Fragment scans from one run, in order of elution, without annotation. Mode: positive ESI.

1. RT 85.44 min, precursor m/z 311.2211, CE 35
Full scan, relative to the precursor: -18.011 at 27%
peak 294.681 / 5 | peak 293.228 / 100
peak 275.185 / 9 | peak 269.255 / 4
peak 265.230 / 2 | peak 252.962 / 5
peak 251.072 / 2 | peak 211.223 / 3
peak 208.946 / 3 | peak 197.055 / 4
peak 163.038 / 3 | peak 152.900 / 3
peak 149.076 / 3

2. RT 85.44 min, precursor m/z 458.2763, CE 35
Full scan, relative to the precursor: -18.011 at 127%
peak 441.263 / 16 | peak 440.100 / 100
peak 427.014 / 18 | peak 412.416 / 58
peak 409.087 / 50 | peak 405.287 / 30
peak 389.078 / 47 | peak 366.765 / 42
peak 342.370 / 21 | peak 172.979 / 57
peak 156.948 / 34

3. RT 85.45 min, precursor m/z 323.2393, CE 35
peak 308.345 / 100 | peak 305.245 / 91
peak 285.284 / 20 | peak 277.026 / 42
peak 268.314 / 22 | peak 253.247 / 73
peak 241.170 / 21 | peak 226.858 / 12
peak 225.163 / 24 | peak 209.015 / 39
peak 199.235 / 11 | peak 197.109 / 35
peak 195.042 / 21 | peak 183.143 / 11
peak 173.126 / 16 | peak 155.038 / 19
peak 123.981 / 27 | peak 94.957 / 21

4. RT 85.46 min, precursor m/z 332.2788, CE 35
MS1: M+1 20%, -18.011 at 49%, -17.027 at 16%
peak 315.055 / 68 | peak 314.055 / 79
peak 301.052 / 71 | peak 297.237 / 63
peak 283.133 / 37 | peak 279.213 / 100
peak 276.206 / 37 | peak 272.147 / 28
peak 249.148 / 15 | peak 241.285 / 17
peak 223.178 / 68 | peak 215.931 / 25
peak 201.199 / 33 | peak 196.970 / 25
peak 169.091 / 15 | peak 141.018 / 26
peak 121.046 / 23 | peak 110.926 / 28

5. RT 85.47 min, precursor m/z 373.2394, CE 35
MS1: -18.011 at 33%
peak 356.136 / 14 | peak 355.167 / 100
peak 347.331 / 5 | peak 337.324 / 5
peak 327.280 / 4 | peak 324.985 / 3
peak 323.168 / 4 | peak 313.373 / 7
peak 306.740 / 11 | peak 281.243 / 14
peak 279.237 / 19 | peak 273.267 / 4
peak 259.285 / 4 | peak 227.001 / 7
peak 215.234 / 6 | peak 197.051 / 4
peak 173.122 / 7 | peak 158.966 / 3

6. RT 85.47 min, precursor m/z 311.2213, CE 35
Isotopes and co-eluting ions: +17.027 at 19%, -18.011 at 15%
peak 293.232 / 100 | peak 275.193 / 6
peak 269.278 / 2 | peak 253.126 / 9
peak 239.034 / 2 | peak 235.133 / 2
peak 169.012 / 3 | peak 155.064 / 2

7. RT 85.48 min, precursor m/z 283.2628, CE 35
peak 265.248 / 100 | peak 247.206 / 31
peak 241.193 / 8 | peak 227.142 / 3
peak 225.127 / 17 | peak 223.176 / 6
peak 213.097 / 4 | peak 205.261 / 6
peak 186.863 / 3 | peak 183.218 / 5
peak 177.135 / 3 | peak 171.058 / 3
peak 168.978 / 4 | peak 151.122 / 2
peak 149.064 / 4 | peak 135.154 / 4
peak 100.861 / 3 | peak 94.968 / 3

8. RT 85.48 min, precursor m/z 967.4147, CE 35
peak 952.618 / 17 | peak 949.596 / 56
peak 840.774 / 100 | peak 658.819 / 58
peak 610.515 / 20 | peak 327.193 / 11

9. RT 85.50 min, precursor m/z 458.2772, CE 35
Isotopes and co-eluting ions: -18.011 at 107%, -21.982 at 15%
peak 444.124 / 62 | peak 440.252 / 92
peak 429.048 / 58 | peak 423.405 / 72
peak 416.710 / 80 | peak 411.839 / 90
peak 403.330 / 70 | peak 394.083 / 51
peak 390.368 / 38 | peak 377.334 / 36
peak 371.307 / 57 | peak 347.338 / 36
peak 346.243 / 100 | peak 336.913 / 21
peak 325.117 / 44 | peak 228.113 / 18
peak 177.087 / 73 | peak 160.961 / 18

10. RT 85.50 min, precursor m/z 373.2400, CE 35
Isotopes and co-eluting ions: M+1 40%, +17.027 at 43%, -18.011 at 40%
peak 365.316 / 5 | peak 356.363 / 9
peak 355.350 / 100 | peak 345.875 / 5
peak 339.277 / 5 | peak 327.137 / 12
peak 279.271 / 19 | peak 264.854 / 17
peak 263.107 / 7 | peak 243.272 / 6
peak 225.060 / 7 | peak 203.969 / 7
peak 175.087 / 8 | peak 171.139 / 5
peak 160.830 / 11 | peak 146.864 / 5
peak 141.017 / 5 | peak 115.996 / 7

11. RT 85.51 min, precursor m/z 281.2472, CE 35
peak 263.210 / 100 | peak 245.267 / 64
peak 239.216 / 13 | peak 237.121 / 7
peak 225.194 / 5 | peak 223.112 / 10
peak 221.123 / 5 | peak 210.983 / 6
peak 205.172 / 4 | peak 189.006 / 4
peak 168.978 / 8 | peak 163.153 / 5
peak 151.145 / 8 | peak 149.059 / 10
peak 140.923 / 3 | peak 135.078 / 5
peak 133.074 / 4 | peak 110.954 / 4

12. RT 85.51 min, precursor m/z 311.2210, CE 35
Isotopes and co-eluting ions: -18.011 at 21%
peak 293.169 / 100 | peak 275.134 / 11
peak 267.253 / 3 | peak 236.947 / 2
peak 227.126 / 5 | peak 199.031 / 2

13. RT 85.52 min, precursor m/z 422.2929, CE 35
peak 405.248 / 20 | peak 404.344 / 100
peak 390.854 / 58 | peak 373.134 / 26
peak 369.336 / 8 | peak 357.199 / 45
peak 352.209 / 8 | peak 351.363 / 75
peak 326.133 / 35 | peak 306.070 / 31
peak 296.247 / 37 | peak 287.081 / 8
peak 285.341 / 11 | peak 263.105 / 37
peak 242.831 / 23 | peak 229.185 / 22
peak 225.117 / 28 | peak 157.063 / 20

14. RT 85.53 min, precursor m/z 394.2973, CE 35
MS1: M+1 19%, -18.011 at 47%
peak 376.151 / 100 | peak 374.224 / 6
peak 367.361 / 8 | peak 364.045 / 11
peak 359.013 / 18 | peak 353.002 / 11
peak 348.058 / 15 | peak 345.345 / 6
peak 341.298 / 44 | peak 322.691 / 15
peak 315.257 / 6 | peak 295.268 / 7
peak 285.121 / 7 | peak 272.962 / 10
peak 271.335 / 14 | peak 265.038 / 11
peak 228.981 / 11 | peak 150.970 / 6

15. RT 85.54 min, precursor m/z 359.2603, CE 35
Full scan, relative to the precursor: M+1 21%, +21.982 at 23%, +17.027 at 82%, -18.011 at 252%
peak 342.169 / 4 | peak 341.188 / 100
peak 323.126 / 3 | peak 265.260 / 14
peak 251.257 / 26 | peak 247.253 / 4
peak 233.158 / 2

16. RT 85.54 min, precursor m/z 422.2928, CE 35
peak 405.918 / 18 | peak 405.037 / 36
peak 404.298 / 70 | peak 403.674 / 51
peak 394.662 / 25 | peak 387.001 / 42
peak 386.313 / 18 | peak 379.151 / 17
peak 373.092 / 29 | peak 355.323 / 87
peak 351.345 / 42 | peak 337.239 / 96
peak 336.057 / 18 | peak 281.159 / 35
peak 265.226 / 100 | peak 263.152 / 17
peak 233.198 / 23 | peak 191.143 / 26

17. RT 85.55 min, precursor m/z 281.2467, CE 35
peak 264.080 / 4 | peak 263.272 / 100
peak 235.095 / 17 | peak 217.172 / 41
peak 199.094 / 16 | peak 197.176 / 10
peak 193.199 / 9 | peak 182.815 / 6
peak 180.984 / 13 | peak 177.219 / 2
peak 175.213 / 26 | peak 169.096 / 7
peak 161.159 / 20 | peak 124.963 / 6

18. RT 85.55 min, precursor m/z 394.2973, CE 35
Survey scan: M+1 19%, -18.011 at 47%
peak 377.311 / 100 | peak 375.205 / 4
peak 373.660 / 11 | peak 359.271 / 13
peak 353.414 / 6 | peak 349.329 / 9
peak 346.334 / 4 | peak 342.424 / 44
peak 321.217 / 4 | peak 309.316 / 4
peak 306.972 / 5 | peak 283.239 / 6
peak 281.047 / 7 | peak 269.256 / 4
peak 253.185 / 4 | peak 200.910 / 4
peak 194.994 / 6 | peak 185.141 / 9

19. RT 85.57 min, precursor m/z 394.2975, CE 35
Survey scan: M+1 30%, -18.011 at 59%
peak 377.246 / 16 | peak 376.362 / 45
peak 363.964 / 4 | peak 358.840 / 8
peak 358.068 / 14 | peak 356.277 / 6
peak 349.113 / 9 | peak 348.337 / 7
peak 345.384 / 12 | peak 341.290 / 100
peak 323.379 / 6 | peak 311.158 / 15
peak 294.028 / 4 | peak 283.151 / 10
peak 257.109 / 8 | peak 214.970 / 10
peak 158.869 / 5 | peak 154.911 / 4

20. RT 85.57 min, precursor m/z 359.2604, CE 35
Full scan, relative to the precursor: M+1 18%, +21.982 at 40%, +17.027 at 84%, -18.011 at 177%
peak 341.236 / 100 | peak 323.366 / 3
peak 315.311 / 5 | peak 265.203 / 13
peak 247.237 / 2 | peak 187.052 / 3
peak 135.060 / 5

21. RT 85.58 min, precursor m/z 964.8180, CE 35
peak 946.873 / 36 | peak 945.753 / 17
peak 857.540 / 27 | peak 683.593 / 13
peak 626.325 / 19 | peak 463.166 / 100

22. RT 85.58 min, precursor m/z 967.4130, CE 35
peak 953.995 / 35 | peak 930.590 / 100
peak 903.604 / 15

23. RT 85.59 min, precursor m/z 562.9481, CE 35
peak 553.695 / 30 | peak 545.399 / 100
peak 544.739 / 22 | peak 544.077 / 93
peak 533.082 / 17 | peak 527.390 / 67
peak 519.419 / 24 | peak 517.109 / 26
peak 513.174 / 32 | peak 507.286 / 20
peak 474.704 / 17 | peak 428.169 / 41
peak 404.919 / 20 | peak 375.742 / 22
peak 365.309 / 32 | peak 361.150 / 23
peak 201.204 / 17 | peak 193.157 / 22

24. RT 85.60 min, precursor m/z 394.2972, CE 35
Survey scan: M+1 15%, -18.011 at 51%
peak 385.241 / 6 | peak 378.327 / 8
peak 377.459 / 23 | peak 376.241 / 35
peak 359.007 / 13 | peak 350.135 / 10
peak 341.332 / 100 | peak 326.290 / 10
peak 322.866 / 5 | peak 271.232 / 5
peak 259.237 / 10 | peak 257.228 / 14
peak 246.908 / 11 | peak 227.144 / 9
peak 218.177 / 7 | peak 178.163 / 8
peak 161.123 / 5 | peak 121.127 / 7

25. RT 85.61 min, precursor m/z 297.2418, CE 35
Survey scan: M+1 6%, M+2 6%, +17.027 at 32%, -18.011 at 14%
peak 279.277 / 100 | peak 253.008 / 2
peak 243.098 / 3 | peak 239.049 / 12
peak 237.212 / 5 | peak 224.867 / 2
peak 196.967 / 9 | peak 184.985 / 3
peak 183.143 / 4 | peak 152.857 / 3

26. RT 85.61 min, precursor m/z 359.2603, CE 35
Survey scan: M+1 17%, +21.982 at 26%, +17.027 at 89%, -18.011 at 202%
peak 340.808 / 57 | peak 323.356 / 25
peak 315.329 / 14 | peak 313.170 / 4
peak 310.062 / 8 | peak 294.941 / 4
peak 288.842 / 6 | peak 285.188 / 4
peak 265.136 / 28 | peak 259.294 / 3
peak 251.253 / 100 | peak 233.200 / 26
peak 219.147 / 9 | peak 201.198 / 8
peak 191.101 / 6 | peak 186.966 / 6
peak 133.085 / 5 | peak 126.864 / 4

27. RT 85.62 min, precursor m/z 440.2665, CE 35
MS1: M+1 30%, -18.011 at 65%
peak 423.220 / 19 | peak 421.885 / 90
peak 405.073 / 74 | peak 397.078 / 60
peak 396.093 / 19 | peak 394.118 / 24
peak 390.984 / 75 | peak 389.201 / 23
peak 366.755 / 36 | peak 346.068 / 47
peak 337.884 / 25 | peak 335.390 / 100
peak 325.276 / 61 | peak 277.052 / 49
peak 273.299 / 25 | peak 266.961 / 22
peak 260.275 / 41 | peak 186.914 / 18

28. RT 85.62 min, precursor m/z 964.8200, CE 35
peak 947.486 / 100 | peak 946.079 / 91
peak 923.980 / 74 | peak 919.491 / 22
peak 748.506 / 10 | peak 706.996 / 53
peak 684.036 / 12 | peak 638.208 / 27
peak 296.923 / 14

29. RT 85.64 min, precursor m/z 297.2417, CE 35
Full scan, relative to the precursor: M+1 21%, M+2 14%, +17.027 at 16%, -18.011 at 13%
peak 279.213 / 100 | peak 261.147 / 3
peak 251.226 / 2 | peak 243.034 / 3
peak 239.180 / 11 | peak 237.120 / 7
peak 221.100 / 2 | peak 211.096 / 3
peak 197.051 / 5

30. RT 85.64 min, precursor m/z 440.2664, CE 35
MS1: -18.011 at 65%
peak 423.075 / 22 | peak 422.083 / 100
peak 409.246 / 13 | peak 404.667 / 18
peak 396.193 / 9 | peak 394.201 / 15
peak 387.027 / 48 | peak 382.460 / 9
peak 370.042 / 21 | peak 351.079 / 16
peak 339.313 / 8 | peak 286.184 / 14
peak 255.013 / 9 | peak 241.271 / 15
peak 221.115 / 12 | peak 187.032 / 9
peak 167.932 / 8 | peak 147.063 / 8

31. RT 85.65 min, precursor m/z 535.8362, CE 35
peak 518.546 / 32 | peak 517.382 / 100
peak 513.296 / 13 | peak 512.279 / 10
peak 510.067 / 14 | peak 501.356 / 9
peak 500.429 / 9 | peak 497.940 / 12
peak 494.578 / 25 | peak 482.568 / 8
peak 480.976 / 7 | peak 476.968 / 10
peak 460.555 / 14 | peak 425.320 / 14
peak 385.970 / 9 | peak 378.969 / 8
peak 377.354 / 16 | peak 241.922 / 11

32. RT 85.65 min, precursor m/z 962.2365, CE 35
peak 661.587 / 100 | peak 581.326 / 62
peak 575.579 / 14 | peak 307.190 / 19

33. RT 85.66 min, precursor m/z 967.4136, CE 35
peak 923.708 / 38 | peak 662.872 / 100
peak 535.464 / 86

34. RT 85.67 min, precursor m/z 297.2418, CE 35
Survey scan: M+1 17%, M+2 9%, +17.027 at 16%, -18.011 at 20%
peak 279.162 / 100 | peak 261.254 / 4
peak 255.266 / 2 | peak 239.086 / 13
peak 237.216 / 3 | peak 225.205 / 4
peak 221.101 / 3 | peak 219.176 / 2
peak 211.139 / 2 | peak 197.041 / 7

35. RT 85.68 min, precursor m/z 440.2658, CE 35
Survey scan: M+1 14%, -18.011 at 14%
peak 423.131 / 8 | peak 422.118 / 100
peak 409.739 / 5 | peak 405.269 / 6
peak 403.446 / 6 | peak 396.142 / 5
peak 395.259 / 5 | peak 387.011 / 16
peak 370.056 / 5 | peak 369.152 / 6
peak 348.428 / 11 | peak 346.289 / 9
peak 311.888 / 9 | peak 267.260 / 6
peak 257.103 / 10 | peak 245.012 / 9
peak 225.013 / 8 | peak 195.231 / 6

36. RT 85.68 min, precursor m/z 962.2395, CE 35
peak 952.980 / 23 | peak 908.317 / 100
peak 827.820 / 44 | peak 687.419 / 11
peak 679.570 / 9 | peak 648.918 / 9
peak 599.274 / 7 | peak 516.314 / 23
peak 414.910 / 7

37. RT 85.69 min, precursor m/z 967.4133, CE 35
peak 950.255 / 100 | peak 636.486 / 82
peak 469.414 / 46 | peak 372.061 / 77

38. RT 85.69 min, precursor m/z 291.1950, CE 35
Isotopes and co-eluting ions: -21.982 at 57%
peak 273.164 / 3 | peak 249.177 / 100

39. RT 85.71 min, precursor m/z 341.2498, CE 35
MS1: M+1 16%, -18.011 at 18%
peak 325.256 / 100 | peak 307.193 / 6

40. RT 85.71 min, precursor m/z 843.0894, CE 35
peak 825.877 / 100 | peak 824.657 / 21
peak 797.136 / 52 | peak 630.173 / 13
peak 594.776 / 9 | peak 588.639 / 9
peak 516.259 / 11 | peak 499.333 / 34
peak 496.519 / 40 | peak 465.188 / 27
peak 459.468 / 32 | peak 407.338 / 29

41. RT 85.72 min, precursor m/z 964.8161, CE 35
peak 947.366 / 100 | peak 893.336 / 37
peak 608.386 / 77 | peak 606.970 / 77
peak 473.480 / 64 | peak 444.710 / 28

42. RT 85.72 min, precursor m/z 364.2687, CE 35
peak 347.023 / 79 | peak 346.145 / 100
peak 328.720 / 60 | peak 323.958 / 19
peak 323.195 / 25 | peak 295.209 / 48
peak 277.063 / 21 | peak 256.179 / 38
peak 239.158 / 31 | peak 236.128 / 35
peak 234.861 / 46 | peak 195.106 / 21
peak 179.133 / 20 | peak 167.203 / 26
peak 164.880 / 16 | peak 151.843 / 17
peak 139.100 / 20 | peak 136.990 / 47

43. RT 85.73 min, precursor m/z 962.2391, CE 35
peak 943.759 / 53 | peak 920.161 / 42
peak 744.026 / 100

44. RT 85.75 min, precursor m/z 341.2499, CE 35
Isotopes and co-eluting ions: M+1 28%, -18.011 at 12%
peak 323.351 / 100 | peak 305.238 / 4
peak 299.247 / 2 | peak 295.251 / 2
peak 247.282 / 9 | peak 245.219 / 2
peak 149.016 / 4 | peak 135.106 / 3

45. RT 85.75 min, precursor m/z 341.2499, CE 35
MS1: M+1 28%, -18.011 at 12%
peak 325.297 / 100 | peak 307.186 / 5
peak 294.122 / 2 | peak 247.160 / 4

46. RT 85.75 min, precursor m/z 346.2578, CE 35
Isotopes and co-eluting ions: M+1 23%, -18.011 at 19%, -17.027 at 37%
peak 328.997 / 14 | peak 328.106 / 100
peak 311.228 / 11 | peak 310.344 / 35
peak 296.875 / 13 | peak 295.124 / 8
peak 293.269 / 10 | peak 286.214 / 7
peak 279.218 / 29 | peak 275.313 / 10
peak 269.059 / 10 | peak 241.067 / 7
peak 225.173 / 8 | peak 223.071 / 7
peak 210.973 / 13 | peak 207.137 / 9
peak 170.974 / 11 | peak 165.037 / 8

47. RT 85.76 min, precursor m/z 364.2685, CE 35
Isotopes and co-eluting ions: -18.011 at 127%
peak 347.187 / 22 | peak 346.254 / 100
peak 337.015 / 9 | peak 333.256 / 32
peak 328.878 / 14 | peak 324.298 / 11
peak 323.662 / 7 | peak 318.233 / 17
peak 315.176 / 10 | peak 305.364 / 8
peak 297.172 / 38 | peak 259.223 / 13
peak 199.885 / 7 | peak 181.151 / 11
peak 151.047 / 9 | peak 147.182 / 8
peak 132.851 / 17 | peak 113.135 / 7

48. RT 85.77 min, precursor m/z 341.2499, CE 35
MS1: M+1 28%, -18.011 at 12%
peak 324.987 / 3 | peak 324.246 / 100
peak 323.195 / 10 | peak 311.196 / 4
peak 295.329 / 3 | peak 293.279 / 10
peak 248.197 / 3 | peak 245.964 / 2
peak 212.223 / 2 | peak 152.016 / 2
peak 125.025 / 2

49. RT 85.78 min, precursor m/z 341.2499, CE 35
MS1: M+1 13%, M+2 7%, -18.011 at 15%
peak 323.277 / 100 | peak 305.135 / 4
peak 247.266 / 4 | peak 245.179 / 3
peak 187.172 / 2 | peak 135.125 / 2

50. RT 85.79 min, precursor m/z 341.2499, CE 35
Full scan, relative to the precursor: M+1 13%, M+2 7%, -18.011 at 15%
peak 325.299 / 100 | peak 324.660 / 11
peak 307.311 / 9

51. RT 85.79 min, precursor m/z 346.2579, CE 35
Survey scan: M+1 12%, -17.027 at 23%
peak 329.153 / 32 | peak 328.195 / 100
peak 315.135 / 14 | peak 311.075 / 28
peak 310.116 / 82 | peak 297.123 / 20
peak 293.183 / 48 | peak 283.228 / 23
peak 275.223 / 35 | peak 255.150 / 22
peak 251.025 / 21 | peak 235.094 / 15
peak 227.190 / 13 | peak 219.209 / 12
peak 210.984 / 13 | peak 193.199 / 24
peak 189.216 / 12 | peak 171.926 / 12

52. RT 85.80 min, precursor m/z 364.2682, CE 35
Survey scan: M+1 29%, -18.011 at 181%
peak 347.318 / 38 | peak 333.218 / 40
peak 329.013 / 65 | peak 321.004 / 22
peak 295.260 / 79 | peak 280.991 / 100
peak 216.881 / 57 | peak 201.105 / 78
peak 189.032 / 66 | peak 165.016 / 41
peak 137.144 / 62 | peak 132.972 / 44
peak 112.864 / 89 | peak 110.918 / 11

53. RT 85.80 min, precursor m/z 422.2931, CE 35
peak 405.402 / 10 | peak 403.942 / 46
peak 392.427 / 100 | peak 387.266 / 82
peak 363.749 / 9 | peak 357.238 / 11
peak 336.899 / 9 | peak 319.205 / 49
peak 283.037 / 20 | peak 267.268 / 18
peak 225.141 / 35 | peak 187.194 / 22

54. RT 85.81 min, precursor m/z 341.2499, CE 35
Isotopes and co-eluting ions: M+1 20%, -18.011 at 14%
peak 323.310 / 100 | peak 305.328 / 3
peak 247.114 / 11 | peak 245.091 / 2
peak 134.977 / 3

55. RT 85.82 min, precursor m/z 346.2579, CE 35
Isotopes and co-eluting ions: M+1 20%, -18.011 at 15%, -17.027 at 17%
peak 329.083 / 32 | peak 328.123 / 100
peak 311.233 / 21 | peak 293.269 / 25
peak 279.129 / 24 | peak 275.150 / 21
peak 251.213 / 13 | peak 241.112 / 7
peak 237.179 / 9 | peak 235.152 / 9
peak 227.027 / 9 | peak 223.215 / 6
peak 199.231 / 8 | peak 179.179 / 9
peak 171.797 / 6 | peak 169.057 / 7
peak 165.182 / 17 | peak 155.041 / 9

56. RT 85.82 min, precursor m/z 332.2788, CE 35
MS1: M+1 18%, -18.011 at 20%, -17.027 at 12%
peak 315.186 / 54 | peak 296.801 / 7
peak 283.244 / 33 | peak 278.167 / 10
peak 276.269 / 100 | peak 265.240 / 11
peak 261.195 / 41 | peak 197.194 / 30
peak 168.828 / 6 | peak 163.054 / 9
peak 151.889 / 11 | peak 140.940 / 15

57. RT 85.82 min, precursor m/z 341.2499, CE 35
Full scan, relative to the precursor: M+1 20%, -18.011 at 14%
peak 324.300 / 100 | peak 323.319 / 31
peak 311.276 / 8 | peak 305.296 / 3
peak 300.332 / 3 | peak 293.136 / 4
peak 248.189 / 3 | peak 204.186 / 3
peak 176.209 / 2 | peak 143.018 / 2
peak 133.006 / 3

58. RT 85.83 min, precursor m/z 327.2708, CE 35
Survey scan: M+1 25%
peak 311.109 / 19 | peak 310.194 / 100
peak 300.343 / 5 | peak 297.179 / 54
peak 293.295 / 8 | peak 292.175 / 5
peak 279.220 / 24 | peak 268.166 / 2
peak 241.957 / 2 | peak 231.009 / 2
peak 228.166 / 5 | peak 214.002 / 4
peak 199.066 / 2 | peak 183.199 / 2
peak 169.077 / 3 | peak 158.084 / 3
peak 130.886 / 5

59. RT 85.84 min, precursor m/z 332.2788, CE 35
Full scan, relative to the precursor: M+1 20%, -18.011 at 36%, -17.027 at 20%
peak 318.014 / 24 | peak 315.058 / 18
peak 314.117 / 52 | peak 304.320 / 9
peak 300.971 / 47 | peak 297.022 / 54
peak 291.045 / 31 | peak 282.855 / 8
peak 276.136 / 100 | peak 221.157 / 26
peak 217.253 / 13 | peak 211.067 / 10
peak 199.192 / 16 | peak 193.043 / 11
peak 177.064 / 19 | peak 174.905 / 8
peak 162.826 / 12 | peak 149.076 / 12

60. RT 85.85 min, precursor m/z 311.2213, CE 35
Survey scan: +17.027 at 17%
peak 293.133 / 100 | peak 275.230 / 10
peak 270.023 / 2 | peak 253.143 / 15
peak 246.886 / 2 | peak 238.975 / 2
peak 213.001 / 2 | peak 211.082 / 2
peak 195.023 / 3 | peak 183.104 / 3
peak 168.915 / 3

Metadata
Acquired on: LTQ-FT (Thermo Fisher Scientific)
This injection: a blank or control run
Study: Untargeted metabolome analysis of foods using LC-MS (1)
